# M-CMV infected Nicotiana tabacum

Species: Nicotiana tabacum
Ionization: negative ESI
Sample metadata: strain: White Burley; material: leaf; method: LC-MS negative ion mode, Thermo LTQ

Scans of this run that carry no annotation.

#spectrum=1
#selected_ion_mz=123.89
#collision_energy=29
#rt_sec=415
# m/z, intensidade
61.72, 100
79.66, 65
104.79, 7
123.83, 34
//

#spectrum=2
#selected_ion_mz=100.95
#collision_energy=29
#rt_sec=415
# m/z, intensidade
72.84, 1
81.77, 2
82.88, 1
100.71, 100
//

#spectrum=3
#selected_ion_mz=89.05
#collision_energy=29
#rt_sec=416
# m/z, intensidade
87.77, 7
88.81, 100
//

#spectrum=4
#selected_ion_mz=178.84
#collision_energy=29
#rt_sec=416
# m/z, intensidade
88.77, 4
134.69, 100
142.96, 5
160.98, 20
//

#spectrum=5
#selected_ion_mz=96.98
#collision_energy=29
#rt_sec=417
# m/z, intensidade
52.77, 3
96.65, 100
//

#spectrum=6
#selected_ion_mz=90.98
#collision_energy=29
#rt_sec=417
# m/z, intensidade
72.88, 1
90.66, 100
//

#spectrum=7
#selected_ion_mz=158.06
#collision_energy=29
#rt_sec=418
# m/z, intensidade
97.02, 1
111.03, 1
111.89, 3
112.87, 2
114.03, 1
129.01, 1
138.85, 3
158.04, 100
//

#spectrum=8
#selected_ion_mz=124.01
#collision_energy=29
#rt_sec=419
# m/z, intensidade
61.71, 100
79.60, 87
91.90, 4
103.87, 5
104.90, 10
123.88, 32
//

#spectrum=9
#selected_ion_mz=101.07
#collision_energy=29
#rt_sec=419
# m/z, intensidade
72.76, 2
81.73, 2
82.90, 1
100.69, 100
//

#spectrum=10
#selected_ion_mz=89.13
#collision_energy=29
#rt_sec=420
# m/z, intensidade
88.71, 100
//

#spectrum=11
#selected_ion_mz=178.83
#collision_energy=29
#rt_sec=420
# m/z, intensidade
134.57, 100
142.83, 5
160.90, 15
//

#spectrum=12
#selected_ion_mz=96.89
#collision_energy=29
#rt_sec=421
# m/z, intensidade
52.73, 3
96.67, 100
//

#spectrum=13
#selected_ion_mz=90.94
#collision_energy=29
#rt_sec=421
# m/z, intensidade
88.87, 1
90.76, 100
//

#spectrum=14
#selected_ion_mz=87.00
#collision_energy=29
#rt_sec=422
# m/z, intensidade
85.96, 14
86.79, 100
//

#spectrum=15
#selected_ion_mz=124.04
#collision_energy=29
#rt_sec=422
# m/z, intensidade
61.79, 100
78.87, 8
79.67, 83
91.67, 6
104.87, 10
123.92, 38
//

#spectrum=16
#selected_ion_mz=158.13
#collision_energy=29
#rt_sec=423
# m/z, intensidade
111.85, 2
112.84, 2
128.72, 1
139.04, 3
158.01, 100
//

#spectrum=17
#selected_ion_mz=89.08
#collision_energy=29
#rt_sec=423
# m/z, intensidade
87.81, 8
88.77, 100
//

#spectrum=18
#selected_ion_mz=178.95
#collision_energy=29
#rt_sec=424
# m/z, intensidade
134.71, 100
142.98, 5
161.03, 14
//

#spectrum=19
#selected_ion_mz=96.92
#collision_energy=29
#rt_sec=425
# m/z, intensidade
52.81, 3
96.75, 100
//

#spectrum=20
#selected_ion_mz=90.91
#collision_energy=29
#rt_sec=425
# m/z, intensidade
89.23, 2
90.84, 100
//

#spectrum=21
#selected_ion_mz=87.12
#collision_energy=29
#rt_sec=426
# m/z, intensidade
85.78, 5
86.70, 100
//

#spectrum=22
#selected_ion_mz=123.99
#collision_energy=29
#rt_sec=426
# m/z, intensidade
61.66, 100
79.06, 15
79.69, 68
104.92, 7
123.82, 32
//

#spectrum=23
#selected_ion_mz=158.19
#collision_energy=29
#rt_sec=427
# m/z, intensidade
111.99, 1
112.85, 3
130.05, 1
138.87, 1
140.94, 1
158.06, 100
//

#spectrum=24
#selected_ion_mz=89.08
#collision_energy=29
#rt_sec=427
# m/z, intensidade
87.83, 7
88.81, 100
//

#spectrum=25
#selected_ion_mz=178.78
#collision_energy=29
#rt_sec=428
# m/z, intensidade
134.80, 100
142.71, 6
160.93, 17
//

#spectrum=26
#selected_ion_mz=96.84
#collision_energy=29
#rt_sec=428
# m/z, intensidade
52.77, 4
96.67, 100
//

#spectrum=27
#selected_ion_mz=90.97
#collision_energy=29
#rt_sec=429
# m/z, intensidade
89.86, 6
90.75, 100
//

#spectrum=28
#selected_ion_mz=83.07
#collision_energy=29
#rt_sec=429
# m/z, intensidade
82.76, 100
//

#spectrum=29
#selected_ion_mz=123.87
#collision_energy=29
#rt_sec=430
# m/z, intensidade
61.82, 100
79.09, 32
79.80, 34
104.79, 9
123.87, 28
//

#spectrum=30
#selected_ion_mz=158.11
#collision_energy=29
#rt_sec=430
# m/z, intensidade
111.76, 3
112.96, 2
129.01, 1
138.94, 2
158.02, 100
//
